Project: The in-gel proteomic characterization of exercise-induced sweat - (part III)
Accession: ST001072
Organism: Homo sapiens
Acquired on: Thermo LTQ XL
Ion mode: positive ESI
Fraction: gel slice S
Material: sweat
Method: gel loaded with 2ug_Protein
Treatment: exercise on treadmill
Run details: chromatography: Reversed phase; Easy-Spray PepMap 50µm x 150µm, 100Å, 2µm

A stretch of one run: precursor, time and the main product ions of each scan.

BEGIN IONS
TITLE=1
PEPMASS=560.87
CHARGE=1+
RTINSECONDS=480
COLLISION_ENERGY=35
425.02 100
467.06 51
542.38 49
543.14 43
466.19 36
446.97 30
445.85 22
158.93 21
483.56 13
517.09 10
514.08 9
288.49 9
524.33 7
496.86 6
335.70 6
528.89 5
461.17 5
308.91 4
531.13 4
330.71 4
442.13 3
271.16 3
366.99 3
404.94 3
389.98 3
449.03 3
334.10 2
516.28 2
518.89 2
END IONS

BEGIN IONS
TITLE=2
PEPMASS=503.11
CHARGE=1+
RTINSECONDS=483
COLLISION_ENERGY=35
281.11 100
415.10 20
298.60 7
221.04 6
341.19 5
484.93 3
264.95 3
END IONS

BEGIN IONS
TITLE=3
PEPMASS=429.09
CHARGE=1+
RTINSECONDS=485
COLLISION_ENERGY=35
341.07 100
358.58 11
318.89 7
314.93 2
END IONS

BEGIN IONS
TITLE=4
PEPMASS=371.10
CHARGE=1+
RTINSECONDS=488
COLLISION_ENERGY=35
355.12 100
146.85 4
352.90 3
282.09 3
259.10 2
128.94 2
END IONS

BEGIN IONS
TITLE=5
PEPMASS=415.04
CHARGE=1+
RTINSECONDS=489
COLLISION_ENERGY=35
326.96 100
344.82 11
399.17 5
END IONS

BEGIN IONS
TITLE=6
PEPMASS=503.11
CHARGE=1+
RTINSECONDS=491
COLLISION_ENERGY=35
281.09 100
415.02 24
341.09 12
221.12 5
298.31 5
298.94 5
484.99 3
265.17 3
389.13 2
END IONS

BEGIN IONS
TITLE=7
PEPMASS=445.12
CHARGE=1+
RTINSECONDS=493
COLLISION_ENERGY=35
429.10 100
341.07 20
426.89 6
331.14 2
END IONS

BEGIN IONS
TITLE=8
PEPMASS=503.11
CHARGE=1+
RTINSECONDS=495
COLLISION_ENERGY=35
281.01 100
415.13 25
341.06 10
298.57 8
221.24 7
485.06 5
389.08 3
264.98 3
END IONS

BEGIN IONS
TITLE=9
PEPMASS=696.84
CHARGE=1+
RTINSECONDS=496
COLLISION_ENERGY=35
560.98 100
582.74 12
678.79 3
END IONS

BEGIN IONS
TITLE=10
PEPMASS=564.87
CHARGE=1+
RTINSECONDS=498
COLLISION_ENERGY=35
430.87 100
453.00 12
549.68 6
522.06 5
548.87 5
301.21 4
473.10 4
548.20 3
478.14 3
557.24 2
435.04 2
END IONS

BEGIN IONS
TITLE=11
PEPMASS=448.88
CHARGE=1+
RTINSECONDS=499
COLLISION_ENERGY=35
432.08 100
431.10 73
280.97 38
432.84 27
430.33 17
158.97 15
334.72 13
343.96 13
312.10 11
333.19 9
355.14 8
312.99 8
177.21 8
310.84 7
406.47 7
429.27 7
323.19 6
386.38 6
175.90 5
413.16 4
337.07 4
361.49 4
433.45 4
223.51 4
352.69 4
369.23 4
343.04 4
218.18 4
182.03 3
207.30 3
183.31 3
149.07 3
360.03 2
335.39 2
404.20 2
END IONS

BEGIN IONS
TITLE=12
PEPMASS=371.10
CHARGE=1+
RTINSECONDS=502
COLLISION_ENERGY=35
355.08 100
282.25 4
128.97 3
146.91 3
352.74 2
283.25 2
END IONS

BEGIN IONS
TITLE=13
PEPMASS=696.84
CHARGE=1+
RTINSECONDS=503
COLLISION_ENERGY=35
560.99 100
582.96 4
679.04 3
END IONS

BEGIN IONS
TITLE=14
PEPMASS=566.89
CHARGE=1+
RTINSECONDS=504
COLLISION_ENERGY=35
430.87 100
452.95 17
452.20 13
473.07 5
548.48 3
435.14 3
549.21 3
521.94 3
520.64 3
550.18 2
547.51 2
END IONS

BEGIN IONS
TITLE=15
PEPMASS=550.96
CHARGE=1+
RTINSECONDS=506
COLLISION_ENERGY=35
462.26 100
436.69 71
463.05 53
533.25 51
461.18 33
301.18 26
414.36 25
414.96 24
532.19 20
305.47 18
533.92 16
455.60 14
505.74 13
322.55 11
457.18 11
311.41 9
392.30 8
421.23 8
438.66 8
465.03 8
315.05 8
437.35 7
418.14 7
391.12 6
476.16 6
192.18 5
412.99 5
487.27 5
526.85 5
281.16 5
517.12 4
372.51 4
428.31 4
507.22 4
454.40 4
269.36 3
END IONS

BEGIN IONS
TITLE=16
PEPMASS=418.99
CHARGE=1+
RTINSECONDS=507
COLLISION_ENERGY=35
401.02 100
324.96 58
330.04 44
403.00 28
329.05 22
331.08 15
305.12 10
328.22 8
342.52 6
347.16 3
387.01 3
401.99 2
250.22 2
398.98 2
348.08 2
END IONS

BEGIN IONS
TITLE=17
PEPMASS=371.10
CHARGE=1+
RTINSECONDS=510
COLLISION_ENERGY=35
355.05 100
128.93 4
282.13 4
146.99 3
352.87 3
258.79 3
END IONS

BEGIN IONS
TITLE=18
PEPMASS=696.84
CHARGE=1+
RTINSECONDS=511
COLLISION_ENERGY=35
560.84 100
582.97 11
678.69 4
582.13 3
561.52 2
END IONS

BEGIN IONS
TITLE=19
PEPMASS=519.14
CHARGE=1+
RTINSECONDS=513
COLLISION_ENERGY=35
281.13 100
503.13 40
405.04 18
501.06 16
502.21 12
424.62 11
477.85 5
298.49 4
383.15 4
457.36 4
428.90 3
415.16 3
425.37 3
341.28 3
247.95 2
403.47 2
END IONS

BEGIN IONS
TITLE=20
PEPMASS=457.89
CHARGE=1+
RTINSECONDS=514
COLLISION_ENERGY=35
158.97 100
440.81 80
439.95 48
343.76 47
363.28 24
443.06 19
457.95 16
268.09 13
364.04 12
382.16 11
281.37 11
321.11 10
357.53 9
361.36 9
413.31 8
253.10 8
179.29 7
321.98 6
207.05 6
260.34 6
421.16 5
243.00 5
289.11 4
324.94 4
414.14 4
207.98 4
422.12 4
155.77 3
329.09 3
426.26 3
299.07 3
221.03 3
397.20 3
358.49 3
367.10 3
370.06 3
END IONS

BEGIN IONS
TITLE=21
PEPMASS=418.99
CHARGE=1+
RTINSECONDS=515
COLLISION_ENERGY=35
401.02 100
324.96 67
403.14 49
329.98 39
328.98 23
330.96 16
342.67 14
305.07 14
387.19 7
402.08 6
328.13 6
347.87 5
230.95 4
399.79 3
304.17 3
210.05 3
319.60 2
283.18 2
361.10 2
END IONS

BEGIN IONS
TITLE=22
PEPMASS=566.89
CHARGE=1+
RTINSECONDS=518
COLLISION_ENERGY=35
430.99 100
452.84 22
549.26 12
430.33 10
522.11 6
559.22 5
473.11 4
547.10 3
533.39 3
523.20 3
403.44 3
301.06 2
470.39 2
476.58 2
END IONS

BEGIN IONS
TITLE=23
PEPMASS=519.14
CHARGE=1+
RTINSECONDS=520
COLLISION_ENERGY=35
281.17 100
503.09 43
500.97 13
404.96 12
298.69 11
415.22 7
384.24 5
502.10 4
383.15 3
382.31 3
296.91 3
442.13 3
340.89 3
221.06 2
207.12 2
469.04 2
251.87 2
422.54 2
216.98 2
END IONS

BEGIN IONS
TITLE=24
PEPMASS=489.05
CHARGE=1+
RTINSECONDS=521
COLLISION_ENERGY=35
401.13 100
400.53 14
417.31 7
374.89 5
470.87 4
394.90 3
END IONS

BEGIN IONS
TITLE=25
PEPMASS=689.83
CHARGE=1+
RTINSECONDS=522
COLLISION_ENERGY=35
672.07 100
596.89 63
669.58 60
575.75 48
554.92 26
672.91 24
648.98 17
577.03 14
554.01 13
470.99 13
653.86 12
231.09 9
419.07 9
646.93 8
425.20 7
204.25 7
594.92 6
655.60 6
593.35 5
656.38 5
560.85 4
END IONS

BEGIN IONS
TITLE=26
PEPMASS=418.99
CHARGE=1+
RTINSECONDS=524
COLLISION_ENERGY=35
401.06 100
324.90 36
329.98 30
403.18 20
328.89 14
331.11 12
327.96 11
305.07 9
347.76 6
402.27 5
342.54 4
326.52 3
283.26 3
230.55 2
END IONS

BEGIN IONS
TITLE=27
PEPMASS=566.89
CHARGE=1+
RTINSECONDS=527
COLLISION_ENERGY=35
430.96 100
453.00 22
548.93 9
301.07 7
477.44 5
478.29 3
451.92 3
473.14 3
343.11 2
521.95 2
END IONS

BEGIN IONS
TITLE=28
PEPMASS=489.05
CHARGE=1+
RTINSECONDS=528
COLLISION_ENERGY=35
401.14 100
417.91 3
471.10 3
375.01 2
395.00 2
END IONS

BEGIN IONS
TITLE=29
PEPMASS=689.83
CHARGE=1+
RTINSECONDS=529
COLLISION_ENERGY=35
575.85 100
673.10 95
596.92 66
611.31 48
532.15 45
672.06 42
554.15 42
560.84 40
431.19 40
646.31 36
509.34 35
434.23 34
529.97 32
572.74 25
555.07 22
576.60 21
645.28 19
505.04 18
562.38 17
424.87 17
435.63 14
510.31 13
228.96 12
END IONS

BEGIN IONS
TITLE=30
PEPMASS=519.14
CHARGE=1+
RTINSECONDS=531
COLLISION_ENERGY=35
281.06 100
503.10 68
404.87 21
500.95 9
500.29 8
501.61 8
519.13 6
401.36 6
298.60 6
425.12 5
221.18 5
251.18 4
282.90 4
478.14 3
189.40 3
492.83 2
390.96 2
253.00 2
END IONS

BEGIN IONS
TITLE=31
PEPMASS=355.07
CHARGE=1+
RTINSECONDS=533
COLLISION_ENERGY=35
267.04 100
284.97 15
339.08 5
END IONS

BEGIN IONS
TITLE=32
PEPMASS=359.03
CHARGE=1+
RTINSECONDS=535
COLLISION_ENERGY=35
341.10 100
270.02 27
269.06 23
271.02 10
327.02 10
267.99 8
343.12 5
287.95 5
358.64 4
342.11 2
286.00 2
END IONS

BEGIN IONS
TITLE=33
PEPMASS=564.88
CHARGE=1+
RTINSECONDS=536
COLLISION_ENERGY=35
431.00 100
453.01 15
301.30 6
403.96 5
452.40 5
548.95 5
548.05 4
295.12 3
478.10 2
521.93 2
END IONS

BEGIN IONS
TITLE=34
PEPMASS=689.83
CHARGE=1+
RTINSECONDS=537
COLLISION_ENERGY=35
596.85 100
555.13 35
613.94 32
576.96 24
673.31 16
596.14 14
602.52 14
575.94 14
671.87 10
460.91 9
601.66 8
631.37 6
470.35 6
593.81 5
462.50 4
389.53 4
672.52 4
590.17 3
END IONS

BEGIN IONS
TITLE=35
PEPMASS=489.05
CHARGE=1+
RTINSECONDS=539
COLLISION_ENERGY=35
401.09 100
470.76 5
418.26 4
352.91 3
394.99 2
END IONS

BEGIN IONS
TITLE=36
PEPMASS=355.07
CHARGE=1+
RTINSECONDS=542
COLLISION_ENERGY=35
266.97 100
285.00 15
339.14 5
END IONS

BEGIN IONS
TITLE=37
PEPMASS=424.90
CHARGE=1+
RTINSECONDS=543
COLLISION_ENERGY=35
158.95 100
406.24 7
407.02 5
330.95 5
311.04 2
END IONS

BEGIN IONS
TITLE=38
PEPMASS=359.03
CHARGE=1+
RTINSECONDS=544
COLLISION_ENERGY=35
341.06 100
270.05 24
269.05 19
271.04 12
327.12 11
268.09 9
358.80 7
340.44 6
287.95 4
342.94 4
287.17 3
286.36 3
267.11 2
END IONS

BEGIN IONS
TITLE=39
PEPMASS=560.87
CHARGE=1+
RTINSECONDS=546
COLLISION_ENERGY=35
466.99 100
425.06 33
446.86 25
543.02 20
423.90 10
158.95 7
543.98 7
464.64 6
527.02 5
445.53 5
490.24 4
358.81 4
461.16 3
429.38 3
544.87 3
542.36 2
354.90 2
330.73 2
541.39 2
END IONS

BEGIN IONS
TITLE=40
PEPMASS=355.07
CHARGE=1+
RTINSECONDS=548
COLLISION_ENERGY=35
267.00 100
285.00 14
339.10 3
END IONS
